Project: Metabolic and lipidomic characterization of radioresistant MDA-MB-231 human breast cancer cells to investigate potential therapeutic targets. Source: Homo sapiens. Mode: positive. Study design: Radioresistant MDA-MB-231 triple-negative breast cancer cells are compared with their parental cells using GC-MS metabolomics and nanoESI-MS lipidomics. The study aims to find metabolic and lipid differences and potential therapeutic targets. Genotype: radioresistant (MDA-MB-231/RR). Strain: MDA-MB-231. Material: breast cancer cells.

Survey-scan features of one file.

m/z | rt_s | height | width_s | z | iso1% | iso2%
638.9 | 31 | 2.1e4 | 11 | - | - | -
759.9 | 31 | 4.5e4 | 2 | - | - | -
1014.3 | 31 | 3.4e4 | 7 | - | - | -
585.3 | 31 | 3.1e4 | 8 | - | - | -
523.2 | 31 | 2.1e4 | 3 | - | - | -
1035.1 | 32 | 2.7e4 | 8 | - | - | -
595.7 | 32 | 2.5e4 | 3 | - | - | -
706.4 | 32 | 2.3e4 | 5 | - | - | -
612.2 | 32 | 2.3e4 | 1 | - | - | -
1168.5 | 32 | 2.2e4 | 8 | - | - | -
522.5 | 32 | 2.2e4 | 15 | - | - | -
616.8 | 32 | 2.1e4 | 10 | - | - | -
630.9 | 32 | 2.0e4 | 4 | - | - | -
735.5 | 32 | 2.5e4 | 8 | - | - | -
704.6 | 32 | 2.4e4 | 8 | 1 | 64 | -
686.0 | 32 | 2.0e4 | 6 | - | - | -
590.8 | 32 | 2.8e4 | 5 | - | - | -
614.5 | 32 | 2.6e4 | 6 | - | - | -
808.6 | 32 | 2.6e4 | 13 | - | - | -
730.7 | 32 | 2.6e4 | 2 | - | - | -
778.1 | 32 | 2.4e4 | 7 | - | - | -
685.0 | 32 | 2.1e4 | 8 | - | - | -
757.8 | 32 | 2.1e4 | 2 | - | - | -
720.7 | 32 | 4.3e4 | 4 | - | - | -
985.2 | 32 | 3.1e4 | 5 | - | - | -
575.5 | 32 | 2.8e4 | 7 | - | - | -
622.5 | 32 | 2.4e4 | 7 | - | - | -
1017.8 | 32 | 2.1e4 | 1 | - | - | -
782.6 | 32 | 3.3e4 | 6 | - | - | -
762.6 | 32 | 2.8e4 | 2 | - | - | -
704.5 | 32 | 2.8e4 | 6 | - | - | -
807.5 | 32 | 2.3e4 | 2 | - | - | -
812.0 | 32 | 2.3e4 | 18 | - | - | -
607.4 | 32 | 3.2e4 | 5 | - | - | -
606.7 | 32 | 3.1e4 | 7 | - | - | -
564.2 | 32 | 3.0e4 | 7 | - | - | -
640.1 | 32 | 2.1e4 | 5 | - | - | -
631.2 | 32 | 2.1e4 | 1 | - | - | -
597.3 | 32 | 2.0e4 | 1 | - | - | -
822.1 | 32 | 2.3e4 | 5 | - | - | -
1019.8 | 32 | 2.1e4 | 2 | - | - | -
508.9 | 32 | 2.1e4 | 1 | - | - | -
747.7 | 32 | 2.1e4 | 2 | - | - | -
759.0 | 32 | 4.0e4 | 5 | - | - | -
522.5 | 32 | 2.3e4 | 2 | - | - | -
834.6 | 32 | 2.3e4 | 4 | - | - | -
706.4 | 32 | 2.2e4 | 6 | - | - | -
782.8 | 33 | 2.9e4 | 1 | - | - | -
1036.1 | 33 | 2.6e4 | 3 | - | - | -
686.9 | 33 | 2.1e4 | 6 | - | - | -
622.9 | 33 | 3.2e4 | 8 | - | - | -
733.9 | 33 | 2.7e4 | 2 | - | - | -
537.2 | 33 | 2.3e4 | 5 | - | - | -
758.5 | 33 | 4.4e4 | 17 | - | - | -
758.1 | 33 | 3.3e4 | 3 | - | - | -
641.0 | 33 | 3.1e4 | 2 | - | - | -
944.0 | 33 | 2.4e4 | 4 | - | - | -
825.3 | 33 | 2.3e4 | 10 | - | - | -
551.2 | 33 | 2.2e4 | 3 | - | - | -
1008.6 | 33 | 2.1e4 | 3 | - | - | -
676.2 | 33 | 2.0e4 | 5 | - | - | -
576.7 | 33 | 3.3e4 | 3 | - | - | -
732.2 | 33 | 3.2e4 | 1 | - | - | -
748.2 | 33 | 2.4e4 | 13 | - | - | -
1057.2 | 33 | 2.0e4 | 2 | - | - | -
762.3 | 33 | 3.8e4 | 12 | - | - | -
816.9 | 33 | 3.8e4 | 2 | - | - | -
615.1 | 33 | 2.8e4 | 5 | - | - | -
764.4 | 33 | 2.2e4 | 3 | - | - | -
504.6 | 33 | 2.1e4 | 4 | - | - | -
591.1 | 33 | 3.7e4 | 4 | - | - | -
625.1 | 33 | 3.1e4 | 11 | - | - | -
768.3 | 33 | 2.5e4 | 4 | - | - | -
579.5 | 33 | 2.4e4 | 1 | - | - | -
752.3 | 33 | 2.3e4 | 3 | - | - | -
586.3 | 33 | 2.0e4 | 4 | - | - | -
850.4 | 33 | 2.4e4 | 6 | - | - | -
687.2 | 33 | 2.3e4 | 5 | 1 | 67 | -
828.6 | 33 | 2.1e4 | 14 | - | - | -
746.5 | 33 | 2.9e4 | 3 | - | - | -
814.7 | 33 | 2.6e4 | 2 | - | - | -
984.8 | 33 | 2.5e4 | 3 | - | - | -
831.2 | 33 | 2.3e4 | 8 | - | - | -
792.9 | 33 | 2.3e4 | 2 | - | - | -
599.3 | 33 | 2.1e4 | 1 | - | - | -
733.5 | 34 | 3.2e4 | 5 | - | - | -
810.8 | 34 | 2.9e4 | 6 | - | - | -
822.4 | 34 | 2.5e4 | 6 | - | - | -
562.6 | 34 | 2.4e4 | 3 | - | - | -
1015.1 | 34 | 2.4e4 | 6 | 1 | 57 | -
684.1 | 34 | 2.3e4 | 3 | - | - | -
1027.6 | 34 | 2.0e4 | 2 | - | - | -
986.3 | 34 | 2.7e4 | 7 | - | - | -
752.4 | 34 | 2.4e4 | 4 | 1 | 53 | -
591.9 | 34 | 2.4e4 | 7 | - | - | -
814.0 | 34 | 2.3e4 | 6 | - | - | -
1015.3 | 34 | 2.1e4 | 8 | - | - | -
1036.5 | 34 | 3.2e4 | 2 | - | - | -
641.1 | 34 | 3.0e4 | 9 | - | - | -
719.2 | 34 | 2.6e4 | 1 | - | - | -
772.7 | 34 | 2.1e4 | 8 | - | - | -
795.6 | 34 | 2.1e4 | 8 | - | - | -
799.1 | 34 | 3.1e4 | 2 | - | - | -
613.0 | 34 | 3.0e4 | 10 | - | - | -
595.9 | 34 | 2.9e4 | 2 | 1 | 55 | -
821.2 | 34 | 2.6e4 | 5 | - | - | -
831.6 | 34 | 2.4e4 | 1 | - | - | -
675.6 | 34 | 2.1e4 | 1 | - | - | -
597.2 | 34 | 2.1e4 | 3 | - | - | -
805.1 | 34 | 4.1e4 | 4 | - | - | -
608.6 | 34 | 3.0e4 | 1 | - | - | -
823.4 | 34 | 2.7e4 | 5 | - | - | -
747.4 | 34 | 2.6e4 | 5 | - | - | -
797.0 | 34 | 2.6e4 | 14 | - | - | -
834.5 | 34 | 2.7e4 | 5 | - | - | -
1036.6 | 34 | 2.7e4 | 9 | - | - | -
706.5 | 34 | 2.4e4 | 6 | - | - | -
606.3 | 34 | 2.4e4 | 5 | - | - | -
825.7 | 34 | 2.3e4 | 7 | - | - | -
614.7 | 34 | 2.2e4 | 4 | - | - | -
817.0 | 34 | 3.9e4 | 8 | - | - | -
835.3 | 34 | 2.7e4 | 6 | - | - | -
641.9 | 34 | 2.2e4 | 12 | - | - | -
1040.6 | 34 | 2.1e4 | 1 | - | - | -
632.7 | 34 | 2.0e4 | 3 | - | - | -
832.7 | 34 | 3.2e4 | 4 | - | - | -
823.6 | 34 | 3.0e4 | 1 | - | - | -
734.7 | 34 | 2.9e4 | 1 | - | - | -
703.4 | 34 | 2.5e4 | 9 | - | - | -
768.9 | 34 | 2.2e4 | 3 | - | - | -
849.5 | 34 | 2.1e4 | 5 | - | - | -
611.1 | 35 | 4.4e4 | 3 | 1 | 55 | -
611.3 | 35 | 4.0e4 | 1 | 1 | 61 | -
784.7 | 35 | 3.9e4 | 13 | - | - | -
1014.3 | 35 | 3.7e4 | 9 | - | - | -
579.3 | 35 | 3.1e4 | 5 | - | - | -
1027.0 | 35 | 2.5e4 | 4 | - | - | -
480.8 | 35 | 2.3e4 | 1 | - | - | -
642.3 | 35 | 2.2e4 | 3 | - | - | -
522.7 | 35 | 2.2e4 | 8 | - | - | -
783.2 | 35 | 2.2e4 | 2 | - | - | -
935.8 | 35 | 2.1e4 | 1 | - | - | -
897.1 | 35 | 2.0e4 | 3 | - | - | -
746.6 | 35 | 3.1e4 | 4 | - | - | -
782.6 | 35 | 2.8e4 | 2 | - | - | -
615.4 | 35 | 2.3e4 | 1 | - | - | -
769.3 | 35 | 2.2e4 | 6 | - | - | -
820.4 | 35 | 4.1e4 | 2 | - | - | -
626.0 | 35 | 2.9e4 | 10 | - | - | -
721.4 | 35 | 2.7e4 | 7 | - | - | -
986.0 | 35 | 2.5e4 | 2 | - | - | -
773.1 | 35 | 2.5e4 | 4 | - | - | -
1168.3 | 35 | 2.3e4 | 6 | - | - | -
706.8 | 35 | 2.3e4 | 3 | - | - | -
532.1 | 35 | 3.4e4 | 9 | - | - | -
720.8 | 35 | 2.9e4 | 1 | - | - | -
746.2 | 35 | 2.4e4 | 1 | - | - | -
824.0 | 35 | 2.2e4 | 3 | 1 | 76 | -
830.4 | 35 | 2.2e4 | 10 | - | - | -
606.6 | 35 | 2.1e4 | 1 | - | - | -
610.0 | 35 | 4.1e4 | 9 | - | - | -
581.0 | 35 | 2.5e4 | 5 | - | - | -
744.4 | 35 | 2.3e4 | 7 | - | - | -
813.4 | 35 | 2.3e4 | 8 | - | - | -
1038.1 | 35 | 2.2e4 | 4 | - | - | -
894.9 | 35 | 2.2e4 | 2 | - | - | -
825.0 | 35 | 2.6e4 | 6 | - | - | -
613.9 | 35 | 2.5e4 | 7 | - | - | -
622.7 | 35 | 2.3e4 | 12 | - | - | -
1037.3 | 35 | 2.1e4 | 1 | - | - | -
790.2 | 35 | 3.4e4 | 2 | - | - | -
774.7 | 35 | 3.1e4 | 5 | - | - | -
815.4 | 35 | 2.7e4 | 3 | - | - | -
776.0 | 35 | 2.5e4 | 6 | - | - | -
485.0 | 35 | 2.4e4 | 3 | - | - | -
598.9 | 35 | 2.2e4 | 4 | - | - | -
585.4 | 35 | 2.1e4 | 2 | - | - | -
623.7 | 35 | 2.5e4 | 14 | - | - | -
1035.9 | 35 | 2.5e4 | 1 | - | - | -
777.1 | 35 | 2.5e4 | 10 | - | - | -
810.6 | 36 | 2.7e4 | 5 | - | - | -
835.1 | 36 | 2.7e4 | 8 | 1 | 68 | -
625.4 | 36 | 2.6e4 | 5 | - | - | -
895.5 | 36 | 3.4e4 | 6 | - | - | -
585.1 | 36 | 3.0e4 | 4 | - | - | -
805.4 | 36 | 2.9e4 | 2 | 1 | 81 | -
987.3 | 36 | 2.5e4 | 5 | - | - | -
811.9 | 36 | 2.1e4 | 4 | - | - | -
744.4 | 36 | 2.0e4 | 3 | - | - | -
627.1 | 36 | 2.7e4 | 3 | - | - | -
583.0 | 36 | 2.1e4 | 6 | - | - | -
566.8 | 36 | 2.1e4 | 7 | - | - | -
610.6 | 36 | 4.0e4 | 1 | - | - | -
1033.0 | 36 | 2.8e4 | 0 | 1 | 71 | -
485.0 | 36 | 2.6e4 | 8 | - | - | -
684.1 | 36 | 2.4e4 | 4 | - | - | -
792.8 | 36 | 2.1e4 | 6 | - | - | -
750.6 | 36 | 2.1e4 | 1 | - | - | -
764.4 | 36 | 2.0e4 | 2 | - | - | -
774.8 | 36 | 3.6e4 | 10 | - | - | -
